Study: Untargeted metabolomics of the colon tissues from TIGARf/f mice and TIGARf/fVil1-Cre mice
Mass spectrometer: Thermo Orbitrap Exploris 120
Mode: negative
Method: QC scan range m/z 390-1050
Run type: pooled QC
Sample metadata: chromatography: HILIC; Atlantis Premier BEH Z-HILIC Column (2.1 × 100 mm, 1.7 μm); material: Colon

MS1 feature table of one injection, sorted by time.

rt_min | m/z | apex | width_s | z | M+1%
6.59 | 969.0420 | 1.9e4 | 5 | - | -
6.59 | 868.0320 | 1.3e4 | 5 | - | -
6.59 | 809.0012 | 1.3e4 | 6 | - | -
6.59 | 893.0522 | 1.3e4 | 5 | - | -
6.59 | 805.0367 | 1.3e4 | 8 | - | -
6.59 | 737.0993 | 1.2e4 | 4 | - | -
6.60 | 826.2414 | 3.7e4 | 42 | - | -
6.60 | 963.0344 | 2.1e4 | 5 | 1 | 50
6.60 | 401.0873 | 1.3e4 | 215 | - | -
6.60 | 1008.0756 | 1.2e4 | 5 | - | -
6.60 | 879.0514 | 1.1e4 | 4 | - | -
6.60 | 737.0464 | 1.1e4 | 5 | - | -
6.61 | 985.0091 | 2.2e4 | 54 | 1 | 54
6.62 | 826.5753 | 2.0e4 | 7 | - | -
6.66 | 564.9899 | 1.5e4 | 13 | - | -
6.66 | 992.4941 | 1.1e4 | 11 | - | -
6.67 | 442.0167 | 2.2e4 | 11 | - | -
6.67 | 482.9857 | 1.6e4 | 12 | - | -
6.68 | 400.9840 | 1.7e4 | 13 | - | -
6.69 | 646.9923 | 1.4e4 | 10 | - | -
6.71 | 666.9540 | 1.2e4 | 97 | - | -
6.71 | 806.9314 | 1.2e4 | 44 | - | -
6.72 | 630.9089 | 2.3e4 | 10 | - | -
6.72 | 734.8951 | 1.4e4 | 10 | - | -
6.72 | 606.9975 | 1.1e4 | 119 | - | -
6.73 | 504.9438 | 5.1e4 | 9 | 1 | 12
6.73 | 548.9078 | 2.5e4 | 8 | - | -
6.73 | 816.8987 | 1.1e4 | 10 | - | -
6.74 | 601.0093 | 5.6e4 | 4 | 1 | 19
6.74 | 622.9914 | 5.3e4 | 4 | 1 | 17
6.74 | 402.9950 | 3.9e4 | 7 | - | -
6.74 | 644.9717 | 3.3e4 | 4 | - | -
6.74 | 726.9738 | 3.0e4 | 4 | - | -
6.74 | 564.9525 | 2.0e4 | 10 | - | -
6.74 | 830.9557 | 1.5e4 | 41 | - | -
6.74 | 890.9802 | 1.1e4 | 4 | - | -
6.75 | 526.9278 | 3.5e4 | 9 | - | -
6.75 | 808.9768 | 1.7e4 | 4 | - | -
6.75 | 794.9070 | 1.4e4 | 22 | - | -
6.75 | 1024.9427 | 1.3e4 | 84 | - | -
6.75 | 876.9099 | 1.1e4 | 22 | - | -
6.76 | 652.8924 | 1.8e4 | 8 | - | -
6.76 | 608.9111 | 1.5e4 | 13 | - | -
6.76 | 712.9026 | 1.5e4 | 45 | - | -
6.76 | 912.9574 | 1.1e4 | 43 | - | -
6.77 | 748.9545 | 1.8e4 | 51 | - | -
6.77 | 687.9661 | 1.5e4 | 73 | - | -
6.78 | 755.9806 | 1.3e4 | 97 | - | -
6.79 | 766.9946 | 1.1e4 | 39 | - | -
6.80 | 618.9634 | 1.6e4 | 49 | - | -
6.81 | 602.9892 | 4.3e4 | 49 | - | -
6.81 | 790.9565 | 2.3e4 | 57 | - | -
6.81 | 1008.9696 | 1.8e4 | 115 | - | -
6.81 | 724.9285 | 1.5e4 | 47 | - | -
6.83 | 520.9861 | 2.9e4 | 49 | - | -
6.83 | 896.9871 | 1.6e4 | 43 | - | -
6.83 | 535.0842 | 1.5e4 | 23 | - | -
6.83 | 523.9576 | 1.5e4 | 52 | - | -
6.84 | 872.9576 | 1.7e4 | 47 | - | -
6.84 | 770.9536 | 1.5e4 | 40 | - | -
6.85 | 814.9841 | 2.5e4 | 63 | - | -
6.85 | 642.9815 | 1.6e4 | 73 | - | -
6.85 | 659.0016 | 1.1e4 | 113 | - | -
6.86 | 568.9769 | 2.3e4 | 128 | - | -
6.87 | 651.9840 | 2.2e4 | 114 | - | -
6.88 | 684.9920 | 3.0e4 | 55 | - | -
6.88 | 438.9821 | 1.4e4 | 43 | - | -
6.88 | 432.9664 | 1.3e4 | 125 | - | -
6.89 | 836.9797 | 3.9e4 | 104 | - | -
6.89 | 732.9818 | 3.5e4 | 66 | - | -
6.89 | 718.0106 | 1.7e4 | 78 | - | -
6.89 | 524.9959 | 1.4e4 | 125 | - | -
6.90 | 799.0083 | 2.0e4 | 52 | - | -
6.90 | 954.9593 | 1.2e4 | 40 | - | -
6.90 | 487.9772 | 1.2e4 | 130 | - | -
6.91 | 700.9668 | 1.6e4 | 67 | - | -
6.91 | 637.9767 | 1.1e4 | 92 | - | -
6.92 | 416.9872 | 1.3e4 | 41 | - | -
6.93 | 552.9991 | 2.7e4 | 73 | - | -
6.93 | 605.9640 | 2.1e4 | 60 | - | -
6.94 | 447.0344 | 2.9e4 | 51 | - | -
6.96 | 658.0002 | 3.5e4 | 122 | - | -
6.96 | 635.0024 | 3.3e4 | 66 | - | -
6.97 | 822.0062 | 1.8e4 | 94 | - | -
6.97 | 905.9791 | 1.7e4 | 86 | - | -
6.98 | 650.9796 | 3.5e4 | 114 | - | -
6.98 | 881.0104 | 1.3e4 | 47 | - | -
6.98 | 717.0052 | 2.6e4 | 62 | - | -
6.99 | 529.0379 | 1.2e4 | 48 | - | -
7.00 | 733.9848 | 1.2e4 | 45 | - | -
7.01 | 470.9957 | 1.6e4 | 81 | - | -
7.02 | 560.9778 | 1.8e4 | 71 | - | -
7.03 | 450.0090 | 1.3e4 | 67 | - | -
7.10 | 653.9550 | 1.3e4 | 103 | - | -
7.14 | 860.9954 | 2.5e4 | 94 | - | -
7.16 | 742.9790 | 1.1e4 | 89 | - | -
7.18 | 686.9588 | 1.3e4 | 97 | - | -
7.18 | 716.9527 | 1.1e4 | 104 | - | -
7.19 | 555.9740 | 1.1e4 | 85 | - | -
7.22 | 591.0248 | 3.9e4 | 124 | - | -
7.27 | 606.9413 | 1.2e4 | 128 | - | -
7.35 | 575.9972 | 2.8e4 | 126 | - | -
7.43 | 860.9372 | 1.7e4 | 97 | - | -
7.44 | 493.9937 | 1.6e4 | 110 | - | -
7.47 | 591.9714 | 1.1e4 | 97 | - | -
7.48 | 427.0182 | 5.6e4 | 133 | - | -
7.49 | 712.9633 | 3.6e4 | 103 | - | -
7.50 | 615.9896 | 1.1e4 | 108 | - | -
7.52 | 876.9691 | 1.7e4 | 121 | - | -
7.53 | 778.9925 | 3.9e4 | 99 | - | -
7.54 | 757.9511 | 2.8e4 | 118 | - | -
7.54 | 697.9920 | 1.2e4 | 87 | - | -
7.55 | 950.9278 | 1.1e4 | 52 | - | -
7.56 | 691.9224 | 1.1e4 | 101 | - | -
7.57 | 794.9663 | 2.4e4 | 103 | - | -
7.57 | 522.9527 | 1.2e4 | 143 | - | -
7.59 | 638.9841 | 2.3e4 | 113 | - | -
7.60 | 741.9745 | 5.8e4 | 106 | - | -
7.60 | 926.9674 | 2.4e4 | 95 | - | -
7.60 | 884.9568 | 1.4e4 | 80 | - | -
7.63 | 900.9296 | 1.1e4 | 56 | - | -
7.64 | 680.9573 | 3.7e4 | 101 | - | -
7.64 | 942.9389 | 1.6e4 | 95 | - | -
7.64 | 634.9517 | 1.3e4 | 105 | - | -
7.65 | 778.9354 | 1.8e4 | 104 | - | -
7.68 | 630.9600 | 3.5e4 | 113 | - | -
7.68 | 844.9645 | 2.7e4 | 101 | - | -
7.69 | 660.9756 | 1.6e4 | 110 | - | -
7.70 | 717.9296 | 2.1e4 | 113 | - | -
7.70 | 696.9329 | 2.0e4 | 107 | 1 | 28
7.70 | 839.9542 | 1.8e4 | 96 | - | -
7.71 | 762.9611 | 3.1e4 | 104 | - | -
7.71 | 529.9619 | 1.2e4 | 115 | - | -
7.72 | 486.9734 | 2.0e4 | 137 | - | -
7.73 | 429.9930 | 2.8e4 | 112 | - | -
7.73 | 802.9538 | 1.4e4 | 74 | - | -
7.75 | 593.9991 | 2.2e4 | 111 | - | -
7.76 | 799.9326 | 1.1e4 | 108 | - | -
7.77 | 675.9468 | 4.6e4 | 110 | - | -
7.77 | 548.9568 | 2.0e4 | 97 | - | -
7.79 | 823.9769 | 2.8e4 | 100 | - | -
7.80 | 699.9638 | 3.5e4 | 104 | - | -
7.80 | 508.9643 | 2.8e4 | 140 | - | -
7.80 | 760.9269 | 1.6e4 | 93 | - | -
7.80 | 720.9504 | 1.4e4 | 76 | - | -
7.80 | 609.9159 | 1.2e4 | 120 | - | -
7.81 | 411.9903 | 2.9e4 | 114 | - | -
7.82 | 826.9539 | 1.7e4 | 73 | - | -
7.84 | 797.9413 | 1.5e4 | 84 | - | -
7.87 | 578.9716 | 1.6e4 | 100 | - | -
7.87 | 656.9171 | 1.3e4 | 83 | - | -
7.88 | 426.9611 | 2.1e4 | 122 | - | -
7.89 | 863.9699 | 1.3e4 | 94 | - | -
7.91 | 590.9414 | 1.8e4 | 99 | - | -
7.94 | 511.9961 | 3.9e4 | 115 | - | -
7.94 | 556.9813 | 2.8e4 | 118 | - | -
7.94 | 474.9779 | 2.4e4 | 117 | - | -
7.94 | 847.9389 | 1.5e4 | 70 | - | -
7.94 | 690.9106 | 1.1e4 | 109 | - | -
7.94 | 802.9039 | 1.1e4 | 83 | - | -
7.95 | 744.9493 | 3.0e4 | 107 | - | -
7.95 | 929.9411 | 1.3e4 | 68 | - | -
7.98 | 765.9355 | 1.7e4 | 80 | - | -
7.99 | 715.9348 | 2.2e4 | 93 | - | -
8.00 | 781.9670 | 2.3e4 | 103 | - | -
8.01 | 593.9424 | 4.9e4 | 119 | - | -
8.02 | 733.9061 | 1.2e4 | 112 | - | -
8.03 | 532.9829 | 4.9e4 | 104 | - | -
8.05 | 672.9433 | 1.3e4 | 61 | - | -
8.06 | 784.9397 | 1.7e4 | 113 | - | -
8.08 | 678.9209 | 2.9e4 | 106 | - | -
8.09 | 617.9607 | 4.3e4 | 96 | - | -
8.09 | 641.9585 | 1.1e4 | 78 | - | -
8.10 | 598.9549 | 2.3e4 | 83 | - | -
8.10 | 571.9520 | 1.2e4 | 102 | - | -
8.10 | 552.9470 | 1.2e4 | 106 | - | -
8.11 | 800.9144 | 1.1e4 | 80 | - | -
8.12 | 635.9267 | 3.1e4 | 103 | - | -
8.13 | 511.9388 | 2.4e4 | 122 | - | -
8.13 | 683.9317 | 2.1e4 | 81 | - | -
8.13 | 596.9729 | 1.3e4 | 119 | - | -
8.14 | 450.9795 | 3.6e4 | 101 | - | -
8.14 | 781.9096 | 1.1e4 | 80 | - | -
8.18 | 569.8984 | 1.5e4 | 80 | - | -
8.20 | 720.9030 | 1.6e4 | 78 | - | -
8.20 | 675.9172 | 1.1e4 | 58 | - | -
8.22 | 662.9458 | 5.6e4 | 106 | - | -
8.22 | 747.9238 | 1.8e4 | 77 | - | -
8.22 | 681.8963 | 1.8e4 | 72 | - | -
8.23 | 596.9167 | 3.3e4 | 86 | - | -
8.23 | 514.9704 | 1.7e4 | 98 | - | -
8.23 | 614.9312 | 1.4e4 | 81 | - | -
8.26 | 638.9475 | 1.5e4 | 77 | - | -
8.26 | 699.9081 | 1.3e4 | 79 | - | -
8.27 | 508.9384 | 1.3e4 | 97 | - | -
8.28 | 633.9321 | 2.4e4 | 86 | - | -
8.29 | 559.9559 | 1.4e4 | 79 | - | -
8.30 | 553.9235 | 3.0e4 | 96 | - | -
8.32 | 702.9374 | 2.6e4 | 116 | - | -
8.33 | 768.9096 | 1.5e4 | 76 | - | -
8.35 | 686.9058 | 2.0e4 | 129 | - | -
8.35 | 702.8824 | 1.3e4 | 109 | - | -
8.36 | 787.9157 | 1.2e4 | 69 | - | -
8.38 | 808.9010 | 1.1e4 | 73 | - | -
8.40 | 620.9348 | 3.2e4 | 88 | - | -
8.40 | 636.9072 | 2.0e4 | 68 | - | -
8.40 | 429.9356 | 1.2e4 | 98 | - | -
8.41 | 556.9437 | 1.2e4 | 51 | - | -
8.41 | 535.9573 | 3.5e4 | 78 | - | -
8.41 | 718.9100 | 1.5e4 | 84 | - | -
8.41 | 763.9018 | 1.1e4 | 58 | - | -
8.42 | 471.9197 | 1.9e4 | 92 | - | -
8.43 | 601.9292 | 2.0e4 | 57 | - | -
8.43 | 551.9308 | 1.6e4 | 74 | - | -
8.43 | 659.8889 | 1.2e4 | 40 | - | -
8.45 | 665.9201 | 3.5e4 | 81 | 1 | 16
8.47 | 654.8773 | 1.3e4 | 71 | - | -
8.50 | 721.8852 | 1.2e4 | 51 | - | -
8.54 | 638.9008 | 2.3e4 | 81 | - | -
8.55 | 498.9392 | 4.9e4 | 84 | - | -
8.56 | 392.9377 | 1.1e4 | 44 | - | -
8.58 | 723.8776 | 1.2e4 | 57 | - | -
8.61 | 516.9519 | 1.9e4 | 70 | - | -
8.61 | 678.8887 | 1.1e4 | 52 | - | -
8.61 | 705.8570 | 1.1e4 | 42 | - | -
8.62 | 514.9130 | 2.0e4 | 81 | - | -
8.62 | 684.8713 | 1.2e4 | 48 | - | -
8.64 | 705.9123 | 1.7e4 | 56 | - | -
8.64 | 477.9524 | 1.5e4 | 78 | - | -
8.64 | 434.9481 | 3.3e4 | 55 | - | -
8.64 | 395.9491 | 2.7e4 | 95 | - | -
8.64 | 593.9157 | 1.6e4 | 67 | - | -
8.64 | 657.8511 | 1.3e4 | 42 | - | -
8.64 | 771.8851 | 1.1e4 | 55 | - | -
8.65 | 596.8894 | 1.5e4 | 52 | - | -
8.65 | 617.9049 | 1.2e4 | 68 | - | -
8.65 | 641.9221 | 1.2e4 | 69 | - | -
8.65 | 559.9178 | 1.2e4 | 38 | - | -
8.65 | 474.9411 | 1.2e4 | 39 | - | -
8.66 | 599.8912 | 2.4e4 | 72 | - | -
8.67 | 416.9358 | 4.7e4 | 98 | - | -
8.67 | 583.9170 | 4.4e4 | 67 | 1 | 16
8.67 | 639.8819 | 1.7e4 | 53 | - | -
8.67 | 620.8793 | 1.3e4 | 56 | - | -
8.67 | 644.8968 | 1.1e4 | 37 | - | -
8.68 | 529.8808 | 1.1e4 | 23 | - | -
8.69 | 623.9092 | 2.5e4 | 58 | - | -
8.69 | 453.9539 | 2.3e4 | 68 | - | -
8.71 | 517.9443 | 1.3e4 | 50 | - | -
8.72 | 554.9050 | 1.6e4 | 57 | - | -
8.72 | 562.9301 | 1.1e4 | 54 | - | -
8.72 | 750.8969 | 1.2e4 | 43 | - | -
8.73 | 604.9033 | 2.0e4 | 132 | - | -
8.74 | 519.9261 | 1.9e4 | 48 | - | -
8.74 | 708.8858 | 1.5e4 | 68 | - | -
8.74 | 556.8987 | 2.4e4 | 71 | - | -
8.76 | 641.8752 | 2.1e4 | 46 | - | -
8.77 | 668.8943 | 2.4e4 | 54 | - | -
8.77 | 511.9127 | 1.5e4 | 43 | - | -
8.77 | 538.9316 | 2.8e4 | 60 | - | -
8.81 | 456.9282 | 2.0e4 | 66 | - | -
8.83 | 480.9267 | 1.6e4 | 71 | - | -
8.83 | 572.8725 | 1.4e4 | 59 | - | -
8.83 | 724.8594 | 1.1e4 | 36 | - | -
8.83 | 689.8802 | 1.4e4 | 53 | - | -
8.83 | 726.8513 | 1.1e4 | 51 | - | -
8.84 | 711.8604 | 1.4e4 | 56 | - | -
8.85 | 437.9225 | 2.5e4 | 67 | - | -
8.86 | 642.8568 | 1.4e4 | 61 | - | -
8.86 | 692.8548 | 1.2e4 | 47 | - | -
8.87 | 599.8640 | 1.4e4 | 62 | - | -
8.89 | 501.9136 | 3.7e4 | 75 | - | -
8.92 | 522.9002 | 2.0e4 | 67 | - | -
8.93 | 607.8778 | 1.5e4 | 61 | - | -
8.93 | 913.5832 | 1.1e4 | 48 | - | -
8.95 | 477.9153 | 1.1e4 | 42 | - | -
8.95 | 557.8791 | 1.1e4 | 56 | - | -
8.96 | 671.8686 | 2.3e4 | 50 | - | -
8.96 | 474.8948 | 1.8e4 | 71 | - | -
8.96 | 559.8731 | 2.7e4 | 56 | - | -
8.96 | 517.8875 | 2.1e4 | 64 | - | -
8.96 | 626.8839 | 2.0e4 | 69 | - | -
8.97 | 644.8496 | 1.9e4 | 59 | - | -
8.97 | 729.8260 | 1.2e4 | 49 | - | -
8.97 | 623.8565 | 1.1e4 | 44 | - | -
8.98 | 602.8657 | 2.1e4 | 53 | - | -
8.99 | 392.8915 | 1.9e4 | 62 | - | -
9.00 | 660.8246 | 1.2e4 | 35 | - | -
9.02 | 440.8963 | 2.6e4 | 46 | - | -
9.04 | 541.9057 | 2.2e4 | 56 | - | -
9.06 | 589.8658 | 2.9e4 | 45 | - | -
9.08 | 586.8914 | 3.4e4 | 60 | - | -
9.10 | 915.5981 | 2.4e4 | 47 | - | -
9.10 | 438.9154 | 1.6e4 | 42 | - | -
9.11 | 419.9103 | 3.4e4 | 56 | - | -
9.11 | 687.8464 | 1.2e4 | 55 | - | -
9.12 | 562.8474 | 2.3e4 | 40 | - | -
9.12 | 514.8868 | 1.2e4 | 61 | - | -
9.12 | 575.8463 | 1.4e4 | 57 | - | -
9.12 | 727.8340 | 1.1e4 | 53 | - | -
9.14 | 523.9757 | 1.9e4 | 30 | - | -
9.14 | 921.7023 | 1.1e4 | 1 | - | -
9.15 | 629.8585 | 1.7e4 | 47 | - | -
9.15 | 578.8193 | 1.3e4 | 40 | - | -
9.16 | 459.9024 | 1.5e4 | 46 | - | -
9.17 | 560.8521 | 1.1e4 | 35 | - | -
9.17 | 410.1612 | 2.0e4 | 36 | - | -
9.20 | 653.8562 | 1.5e4 | 30 | - | -
9.20 | 493.8427 | 1.1e4 | 35 | - | -
9.22 | 714.8352 | 1.2e4 | 31 | - | -
9.22 | 602.8379 | 1.3e4 | 41 | - | -
9.22 | 504.8881 | 3.2e4 | 48 | - | -
9.23 | 645.8298 | 1.3e4 | 40 | - | -
9.24 | 398.9235 | 3.9e4 | 53 | - | -
9.24 | 647.8239 | 2.3e4 | 40 | - | -
9.24 | 483.9013 | 2.8e4 | 40 | - | -
9.24 | 422.8849 | 1.9e4 | 37 | - | -
9.24 | 705.7840 | 1.3e4 | 36 | - | -
9.26 | 541.8606 | 1.2e4 | 29 | - | -
9.26 | 762.7960 | 1.4e4 | 32 | - | -
9.26 | 902.7126 | 1.2e4 | 7 | - | -
9.27 | 859.7223 | 1.1e4 | 20 | - | -
9.29 | 605.8401 | 1.8e4 | 45 | - | -
9.29 | 674.8433 | 2.2e4 | 43 | - | -
9.29 | 677.8179 | 2.1e4 | 34 | - | -
9.32 | 544.8804 | 1.7e4 | 41 | - | -
9.34 | 525.8750 | 1.4e4 | 43 | - | -
9.34 | 459.8575 | 3.7e4 | 31 | - | -
9.34 | 985.6948 | 1.5e4 | 17 | - | -
9.34 | 560.8075 | 1.5e4 | 26 | - | -
9.34 | 759.8212 | 1.3e4 | 35 | - | -
9.34 | 689.7674 | 1.2e4 | 20 | - | -
9.34 | 647.7843 | 1.2e4 | 21 | - | -
9.35 | 477.8695 | 2.2e4 | 46 | - | -
9.35 | 799.7664 | 2.0e4 | 29 | - | -
9.35 | 690.8198 | 1.4e4 | 37 | - | -
9.35 | 395.8661 | 1.4e4 | 41 | - | -
9.35 | 608.8721 | 1.2e4 | 36 | - | -
9.35 | 520.9186 | 1.1e4 | 46 | - | -
9.35 | 757.7826 | 2.3e4 | 23 | - | -
9.35 | 520.8620 | 1.7e4 | 47 | - | -
9.35 | 461.8539 | 1.6e4 | 29 | - | -
9.35 | 546.8324 | 1.4e4 | 32 | - | -
9.35 | 581.7950 | 1.1e4 | 29 | - | -
9.35 | 424.1768 | 2.3e4 | 42 | - | -
9.35 | 608.8142 | 1.7e4 | 22 | - | -
9.35 | 480.8440 | 1.6e4 | 35 | - | -
9.35 | 916.6020 | 1.4e4 | 46 | - | -
9.36 | 517.8171 | 1.1e4 | 24 | - | -
9.36 | 434.8350 | 1.1e4 | 31 | - | -
9.36 | 756.8460 | 1.1e4 | 41 | - | -
9.37 | 592.8402 | 1.7e4 | 36 | - | -
9.37 | 1001.6649 | 1.2e4 | 15 | - | -
9.38 | 604.7915 | 1.2e4 | 31 | - | -
9.38 | 714.7893 | 2.9e4 | 26 | - | -
9.38 | 396.1455 | 1.2e4 | 37 | - | -
9.39 | 730.7636 | 2.2e4 | 22 | - | -
9.39 | 927.7408 | 1.2e4 | 23 | - | -
9.39 | 773.7566 | 1.1e4 | 13 | - | -
9.39 | 687.7707 | 1.7e4 | 25 | 1 | 58
9.39 | 836.7286 | 1.3e4 | 28 | - | -
9.39 | 748.7764 | 1.2e4 | 24 | - | -
9.40 | 544.8354 | 3.6e4 | 31 | - | -
9.40 | 650.7991 | 2.3e4 | 35 | - | -
9.40 | 732.8014 | 1.6e4 | 38 | - | -
9.40 | 863.7493 | 1.1e4 | 14 | - | -
9.40 | 788.7223 | 1.1e4 | 26 | - | -
9.40 | 507.8627 | 1.9e4 | 35 | - | -
9.40 | 390.8531 | 1.4e4 | 30 | - | -
9.40 | 443.8711 | 1.2e4 | 35 | - | -
9.40 | 517.8612 | 1.2e4 | 41 | - | -
9.41 | 565.9046 | 1.5e4 | 48 | - | -
9.41 | 711.8122 | 1.2e4 | 29 | - | -
9.41 | 618.8114 | 1.1e4 | 40 | - | -
9.41 | 672.8048 | 2.6e4 | 25 | - | -
9.41 | 565.8220 | 1.3e4 | 34 | - | -
9.42 | 417.8720 | 2.8e4 | 33 | - | -
9.42 | 751.7512 | 1.5e4 | 31 | - | -
9.42 | 626.8351 | 1.4e4 | 33 | - | -
9.42 | 568.8788 | 2.3e4 | 38 | - | -
9.42 | 826.7869 | 1.8e4 | 23 | - | -
9.43 | 587.8271 | 2.6e4 | 29 | - | -
9.43 | 428.9772 | 1.9e4 | 61 | - | -
9.43 | 772.7496 | 1.7e4 | 18 | - | -
9.43 | 884.7450 | 1.4e4 | 20 | - | -
9.43 | 456.8841 | 1.3e4 | 36 | - | -
9.43 | 432.8385 | 1.3e4 | 29 | - | -
9.43 | 847.7743 | 1.1e4 | 27 | - | -
9.44 | 523.8939 | 1.4e4 | 37 | - | -
9.44 | 584.8263 | 1.1e4 | 21 | - | -
9.44 | 815.7409 | 1.9e4 | 23 | - | -
9.44 | 502.8495 | 2.3e4 | 30 | - | -
9.44 | 900.7177 | 1.6e4 | 18 | - | -
9.44 | 602.7958 | 1.5e4 | 31 | - | -
9.44 | 440.9485 | 1.2e4 | 22 | - | -
9.44 | 611.8466 | 1.2e4 | 29 | - | -
9.44 | 746.7377 | 1.1e4 | 14 | - | -
9.45 | 683.1008 | 2.1e4 | 51 | - | -
9.45 | 441.8906 | 1.9e4 | 33 | - | -
9.45 | 842.7617 | 1.8e4 | 21 | - | -
